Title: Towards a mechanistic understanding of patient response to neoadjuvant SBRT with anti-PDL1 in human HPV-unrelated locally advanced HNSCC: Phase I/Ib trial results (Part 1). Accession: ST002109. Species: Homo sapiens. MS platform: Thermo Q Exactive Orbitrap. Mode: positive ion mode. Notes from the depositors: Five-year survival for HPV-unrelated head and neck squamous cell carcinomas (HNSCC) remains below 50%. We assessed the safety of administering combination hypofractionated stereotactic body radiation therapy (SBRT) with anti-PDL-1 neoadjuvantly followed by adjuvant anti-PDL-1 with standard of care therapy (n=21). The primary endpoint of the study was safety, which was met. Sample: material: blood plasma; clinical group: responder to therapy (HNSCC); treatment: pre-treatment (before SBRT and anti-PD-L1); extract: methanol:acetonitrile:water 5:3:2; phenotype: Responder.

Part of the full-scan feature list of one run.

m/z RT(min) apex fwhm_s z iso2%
224.067 3.18 1.4e4 14 - -
76.059 3.18 1.4e4 4 - -
203.093 3.18 1.3e4 5 - -
158.081 3.18 1.2e4 4 - -
172.133 3.18 1.2e4 5 - -
213.983 3.18 1.1e4 8 - -
108.081 3.18 2.4e4 4 - -
173.078 3.18 2.2e4 19 - -
134.045 3.18 1.6e4 23 - -
158.964 3.18 9.8e3 4 - -
75.101 3.19 2.4e4 12 - -
104.107 3.20 2.6e5 3 - -
430.380 3.20 9.0e4 3 1 -
429.372 3.20 3.2e4 8 - -
150.128 3.20 2.4e4 4 - -
445.367 3.20 1.7e4 2 - -
113.091 3.20 1.3e4 8 - -
142.134 3.20 1.2e4 2 - -
749.587 3.21 1.8e4 3 - -
281.165 3.21 1.7e4 13 - -
180.065 3.22 1.6e4 3 - -
669.175 3.22 1.6e4 2 - -
256.263 3.22 1.6e4 14 - -
356.070 3.22 1.4e4 4 - -
538.149 3.22 1.2e4 3 - -
85.053 3.22 1.2e4 3 - -
113.060 3.23 5.2e4 4 - -
253.216 3.23 2.1e4 14 - -
107.048 3.23 1.8e4 2 - -
170.081 3.23 1.8e4 4 - -
241.074 3.23 1.7e4 13 - -
206.067 3.23 1.7e4 5 - -
114.079 3.23 1.4e4 3 - -
160.080 3.23 1.2e4 3 - -
86.037 3.23 2.0e4 13 - -
109.059 3.23 1.9e4 8 - -
164.069 3.23 1.4e4 3 - -
151.070 3.23 1.4e4 3 - -
129.046 3.23 1.1e4 3 - -
83.486 3.24 3.4e4 4 - -
176.101 3.24 1.8e4 21 - -
215.128 3.24 1.8e4 3 - -
203.112 3.24 1.6e4 2 - -
465.128 3.24 1.5e4 4 - -
281.051 3.24 1.4e4 8 - -
777.231 3.24 1.2e4 3 - -
83.040 3.25 4.1e4 8 - -
83.081 3.26 3.7e4 9 - -
254.248 3.26 2.2e4 21 - -
170.096 3.26 2.1e4 10 - -
138.906 3.26 1.6e4 6 - -
82.946 3.27 5.8e4 21 - -
147.079 3.27 2.3e4 6 - -
227.154 3.27 2.2e4 10 - -
181.145 3.27 1.9e4 8 - -
113.091 3.27 1.9e4 5 - -
201.101 3.27 1.8e4 11 - -
104.107 3.27 2.9e5 2 - -
80.949 3.27 1.9e5 20 - -
761.588 3.27 1.6e5 2 - -
747.573 3.27 4.7e4 2 - -
369.351 3.27 4.4e4 2 - -
780.552 3.27 3.7e4 4 - -
431.352 3.27 3.7e4 7 - -
756.552 3.27 3.6e4 2 - -
96.922 3.27 3.3e4 9 - -
146.118 3.27 3.2e4 3 - -
150.128 3.27 3.1e4 8 - -
121.975 3.27 2.6e4 11 - -
828.549 3.27 2.3e4 2 - -
108.081 3.27 2.3e4 3 - -
732.552 3.27 2.2e4 9 - -
749.586 3.27 2.1e4 2 - -
453.333 3.27 1.9e4 2 - -
521.342 3.27 1.9e4 2 - -
240.232 3.27 1.9e4 3 - -
769.553 3.27 1.8e4 1 - -
804.550 3.27 1.8e4 3 - -
555.176 3.27 1.5e4 2 - -
121.040 3.27 1.4e4 6 - -
226.216 3.28 1.8e4 2 - -
135.075 3.28 1.8e4 6 - -
89.507 3.28 1.7e4 2 - -
429.088 3.28 1.7e4 4 - -
168.065 3.28 1.5e4 3 - -
99.044 3.30 2.4e4 6 - -
219.107 3.30 2.3e4 30 - -
159.076 3.32 2.1e5 45 - -
238.130 3.32 1.3e5 43 1 -
141.079 3.32 9.9e4 55 - -
126.055 3.32 6.4e4 45 - -
389.111 3.32 4.6e4 38 - -
638.336 3.32 3.2e4 3 - -
521.136 3.32 3.2e4 15 - -
147.078 3.32 2.4e4 4 - -
247.096 3.32 2.3e4 52 - -
186.131 3.32 2.1e4 11 - -
374.098 3.32 2.0e4 9 - -
97.060 3.32 1.8e4 3 - -
106.053 3.32 1.8e4 2 - -
145.985 3.32 1.7e4 6 - -
248.059 3.32 1.6e4 4 - -
268.104 3.32 8.0e4 54 - -
82.030 3.32 4.0e4 20 - -
82.042 3.32 3.3e4 10 - -
152.071 3.32 2.3e4 20 - -
299.258 3.32 2.3e4 42 - -
178.097 3.32 2.3e4 8 - -
595.156 3.32 2.3e4 19 - -
116.053 3.32 1.6e4 3 - -
669.174 3.32 1.5e4 3 - -
168.040 3.33 4.9e4 18 - -
156.065 3.33 2.2e4 10 - -
127.062 3.33 1.7e4 6 - -
181.026 3.33 1.6e4 10 - -
141.053 3.33 4.0e4 28 - -
299.079 3.33 2.2e4 12 - -
142.050 3.33 2.2e4 9 - -
215.128 3.33 1.9e4 6 - -
184.957 3.33 1.6e4 9 - -
259.130 3.33 1.5e4 3 - -
113.060 3.34 6.3e4 5 - -
171.076 3.34 3.9e4 21 - -
720.552 3.34 1.2e4 3 - -
256.263 3.35 1.8e4 4 - -
224.063 3.35 6.0e4 20 - -
124.059 3.35 2.6e4 20 - -
181.085 3.35 1.7e4 3 - -
86.037 3.36 2.3e4 5 - -
180.113 3.36 2.2e4 13 - -
128.118 3.36 2.7e5 14 - -
113.108 3.36 1.2e5 14 - -
142.097 3.36 7.1e4 14 - -
171.149 3.36 6.0e4 42 - -
119.082 3.36 5.4e4 6 - -
169.145 3.36 4.4e4 7 - -
111.067 3.36 4.3e4 13 - -
537.149 3.36 3.3e4 28 - -
100.087 3.36 2.6e4 19 - -
236.114 3.36 2.3e4 5 - -
735.571 3.36 2.3e4 3 - -
127.123 3.36 2.1e4 5 - -
297.242 3.36 2.1e4 12 - -
391.284 3.36 2.0e4 6 - -
268.263 3.36 1.9e4 5 - -
123.069 3.36 1.7e4 3 - -
181.145 3.37 2.5e4 10 - -
788.610 3.37 2.4e4 6 - -
139.123 3.37 2.0e4 15 - -
85.053 3.37 1.8e4 12 - -
211.119 3.37 1.6e4 10 - -
118.050 3.38 1.8e5 48 - -
102.055 3.38 1.7e5 14 - -
86.061 3.38 1.6e5 31 - -
92.035 3.38 1.6e5 4 - -
73.040 3.38 1.2e5 14 - -
72.065 3.38 7.8e4 32 - -
88.040 3.38 7.6e4 11 - -
131.045 3.38 6.3e4 13 - -
158.092 3.38 6.3e4 14 - -
114.055 3.38 5.6e4 28 - -
130.086 3.38 4.1e4 36 - -
106.050 3.38 3.9e4 7 - -
103.087 3.38 3.4e4 20 - -
114.043 3.38 3.3e4 16 - -
73.049 3.38 3.3e4 9 - -
144.077 3.38 3.1e4 9 - -
85.029 3.38 3.1e4 32 - -
85.068 3.38 3.0e4 17 - -
122.084 3.38 2.8e4 27 - -
94.041 3.38 2.6e4 14 - -
70.041 3.38 2.5e4 6 - -
114.079 3.38 2.2e4 28 - -
160.080 3.38 1.8e4 8 - -
132.066 3.38 1.6e4 17 - -
70.066 3.38 1.9e5 27 - -
99.092 3.38 1.8e5 14 - -
129.066 3.38 1.7e5 38 - -
131.082 3.38 1.3e5 56 - -
111.079 3.38 9.5e4 32 - -
125.108 3.38 8.3e4 13 - -
100.076 3.38 7.6e4 39 - -
103.051 3.38 6.5e4 13 - -
90.977 3.38 6.3e4 30 - -
114.103 3.38 5.7e4 7 - -
165.031 3.38 4.6e4 36 - -
128.071 3.38 4.6e4 32 - -
130.061 3.38 4.2e4 14 - -
73.077 3.38 4.1e4 17 - -
108.081 3.38 2.8e4 4 - -
113.091 3.38 2.6e4 10 - -
159.113 3.38 2.2e4 35 - -
178.080 3.38 2.0e4 11 - -
157.080 3.38 1.6e4 3 - -
102.092 3.39 1.1e5 7 - -
88.076 3.39 1.1e5 16 - -
167.129 3.39 7.4e4 11 - -
86.097 3.39 5.8e4 6 - -
734.568 3.39 5.8e4 5 - -
416.364 3.39 5.4e4 7 - -
146.118 3.39 3.8e4 3 - -
231.135 3.39 3.4e4 5 - -
142.134 3.39 3.3e4 10 - -
209.103 3.39 2.9e4 14 - -
129.102 3.39 2.8e4 18 - -
180.124 3.39 2.8e4 12 - -
191.129 3.39 2.6e4 29 - -
116.107 3.39 2.5e4 31 - -
166.134 3.39 2.5e4 5 - -
240.232 3.39 2.2e4 10 - -
223.988 3.39 2.0e4 4 - -
538.149 3.39 1.4e4 8 - -
197.103 3.39 2.6e5 39 - -
150.066 3.39 2.0e5 38 - -
164.082 3.39 1.0e5 28 - -
153.077 3.39 7.6e4 10 - -
593.157 3.39 6.9e4 8 - -
170.092 3.39 4.8e4 32 - -
207.124 3.39 4.6e4 35 - -
83.486 3.39 3.4e4 8 - -
611.167 3.39 3.2e4 12 - -
147.079 3.39 3.1e4 5 - -
298.082 3.39 2.9e4 24 - -
127.074 3.39 2.7e4 16 - -
134.045 3.39 2.6e4 9 - -
135.075 3.39 2.5e4 25 - -
166.080 3.39 2.5e4 7 - -
106.053 3.39 2.3e4 5 - -
142.050 3.39 2.3e4 3 - -
157.097 3.39 2.2e4 9 - -
109.051 3.39 2.1e4 5 - -
115.076 3.39 2.0e4 11 - -
155.056 3.39 2.0e4 17 - -
176.082 3.39 2.0e4 7 - -
166.086 3.39 1.8e4 1 - -
151.087 3.39 1.6e4 2 - -
113.060 3.40 5.7e4 6 - -
153.085 3.40 4.6e4 14 - -
192.100 3.40 3.4e4 13 - -
165.983 3.40 3.2e4 6 - -
194.092 3.40 3.0e4 16 - -
203.092 3.40 2.9e4 29 - -
85.068 3.40 2.6e4 4 - -
128.107 3.40 2.5e4 37 - -
130.098 3.40 2.2e4 16 - -
108.064 3.40 2.2e4 8 - -
148.050 3.40 1.9e4 15 - -
135.055 3.40 1.8e4 15 - -
181.026 3.40 1.8e4 4 - -
109.102 3.40 1.8e4 17 - -
194.140 3.41 4.0e4 12 - -
137.107 3.41 1.5e4 9 - -
99.045 3.42 2.2e4 2 - -
118.040 3.42 1.5e4 6 - -
310.310 3.43 4.3e4 3 - -
156.065 3.43 2.1e4 11 - -
82.042 3.43 5.5e4 12 - -
186.087 3.43 3.3e4 14 - -
115.039 3.43 2.0e4 2 - -
123.069 3.43 1.9e4 4 - -
158.154 3.43 1.7e4 3 - -
112.051 3.44 1.8e5 10 - -
143.930 3.44 8.1e4 25 - -
133.063 3.44 7.3e4 28 - -
97.053 3.44 4.1e4 12 - -
271.226 3.44 3.1e4 28 - -
147.079 3.44 2.9e4 4 - -
104.071 3.44 2.7e4 31 - -
201.096 3.44 2.5e4 10 - -
234.098 3.44 2.4e4 21 - -
137.095 3.44 2.3e4 11 - -
236.114 3.44 2.1e4 2 - -
215.128 3.44 1.9e4 4 - -
132.066 3.44 1.9e4 7 - -
281.051 3.44 1.7e4 2 - -
208.083 3.44 1.6e4 5 - -
201.101 3.44 1.6e4 1 - -
72.058 3.44 1.5e4 7 - -
83.082 3.45 3.1e4 2 - -
170.096 3.45 1.9e4 7 - -
84.068 3.46 3.1e4 8 - -
595.135 3.46 2.4e4 13 - -
177.109 3.46 1.8e4 1 - -
241.074 3.46 1.7e4 4 - -
248.059 3.46 1.7e4 8 - -
250.093 3.46 1.5e4 6 - -
185.941 3.46 3.7e4 17 - -
374.098 3.46 2.1e4 9 - -
269.211 3.46 2.0e4 20 - -
225.060 3.47 4.3e4 35 - -
147.079 3.47 3.0e4 6 - -
111.021 3.47 1.9e4 4 - -
809.584 3.48 1.7e4 3 - -
282.279 3.48 1.6e4 3 - -
208.156 3.48 1.3e4 5 - -
107.061 3.49 2.5e5 18 - -
83.081 3.49 5.5e4 3 - -
100.027 3.49 4.0e4 3 - -
83.074 3.49 3.5e4 20 - -
82.638 3.49 3.2e4 3 - -
88.096 3.49 1.7e4 5 - -
228.232 3.49 1.6e4 5 - -
165.041 3.49 1.5e4 3 - -
669.174 3.49 1.5e4 6 - -
85.068 3.49 3.4e4 3 - -
197.067 3.49 3.1e4 13 - -
75.101 3.49 3.1e4 25 - -
109.059 3.49 2.9e4 11 - -
112.040 3.49 2.6e4 30 - -
183.124 3.49 2.3e4 3 - -
119.046 3.49 2.0e4 2 - -
167.930 3.49 1.8e4 6 - -
151.069 3.49 1.7e4 5 - -
205.096 3.49 1.7e4 5 - -
73.066 3.50 1.6e4 4 - -
146.081 3.50 1.6e4 3 - -
100.113 3.50 2.2e4 10 - -
175.061 3.50 2.0e4 5 - -
747.571 3.50 1.8e4 2 - -
180.090 3.51 4.7e4 28 - -
264.090 3.51 2.9e4 19 - -
177.109 3.51 1.7e4 5 - -
224.067 3.51 1.7e4 3 - -
136.070 3.51 1.3e4 5 - -
175.094 3.51 1.3e4 6 - -
118.040 3.52 1.5e4 2 - -
356.070 3.52 1.5e4 2 - -
181.085 3.52 1.4e4 3 - -
336.326 3.53 1.1e5 3 1 -
259.130 3.54 1.4e4 2 - -
101.067 3.55 1.8e5 32 - -
113.060 3.55 5.7e4 5 - -
110.084 3.55 4.1e4 27 - -
464.131 3.55 3.1e4 25 - -
86.037 3.55 3.1e4 14 - -
124.059 3.55 2.1e4 4 - -
142.089 3.55 2.0e4 3 - -
212.093 3.55 1.7e4 4 - -
104.107 3.55 2.6e5 2 - -
369.351 3.55 1.6e5 1 - -
585.270 3.55 1.3e5 1 - -
746.568 3.55 7.4e4 1 - -
140.058 3.55 5.5e4 4 - -
136.022 3.55 5.0e4 27 - -
774.598 3.55 4.3e4 1 - -
149.090 3.55 3.8e4 12 - -
150.128 3.55 2.1e4 8 - -
161.078 3.55 2.0e4 4 - -
106.053 3.55 1.9e4 3 - -
170.081 3.55 1.7e4 3 - -
85.053 3.55 1.6e4 4 - -
168.065 3.55 1.5e4 6 - -
112.095 3.56 3.6e4 27 - -
123.069 3.56 1.9e4 6 - -
241.074 3.56 1.9e4 5 - -
256.263 3.56 1.8e4 9 - -
142.123 3.56 1.7e4 4 - -
71.025 3.56 1.6e4 3 - -
149.071 3.56 2.7e4 38 - -
92.038 3.56 1.6e4 10 - -
299.079 3.56 1.5e4 4 - -
97.053 3.57 3.5e4 1 - -
85.062 3.58 2.1e4 6 - -
82.639 3.59 4.3e4 5 - -
180.113 3.59 2.3e4 18 - -
203.112 3.59 2.3e4 18 - -
97.072 3.59 2.1e4 8 - -
429.088 3.59 1.5e4 6 - -
151.098 3.59 2.4e5 26 1 -
153.113 3.59 2.1e5 12 - -
138.103 3.59 1.9e5 28 - -
786.599 3.59 1.8e5 2 1 -
150.103 3.59 1.5e5 27 - -
165.113 3.59 1.5e5 13 - -
369.351 3.59 1.4e5 2 1 -
140.118 3.59 1.1e5 6 - -
104.107 3.59 1.0e5 1 - -
783.570 3.59 1.0e5 2 1 -
808.582 3.59 8.5e4 2 - -
155.129 3.59 7.6e4 11 - -
391.284 3.59 7.5e4 1 - -
746.568 3.59 7.4e4 3 - -
734.568 3.59 7.3e4 3 - -
806.568 3.59 7.3e4 3 - -
152.118 3.59 6.9e4 13 - -
162.102 3.59 6.1e4 10 - -
139.098 3.59 5.8e4 13 - -
192.124 3.59 5.8e4 10 - -
239.118 3.59 5.3e4 5 - -
204.124 3.59 5.2e4 19 - -
179.129 3.59 5.0e4 10 - -
554.175 3.59 5.0e4 5 - -
180.124 3.59 3.6e4 6 - -
143.081 3.59 3.6e4 28 - -
154.134 3.59 3.6e4 3 - -
142.134 3.59 3.4e4 13 - -
164.118 3.59 3.3e4 17 - -
206.140 3.59 3.2e4 6 - -
202.072 3.59 3.1e4 4 - -
240.232 3.59 3.0e4 4 - -
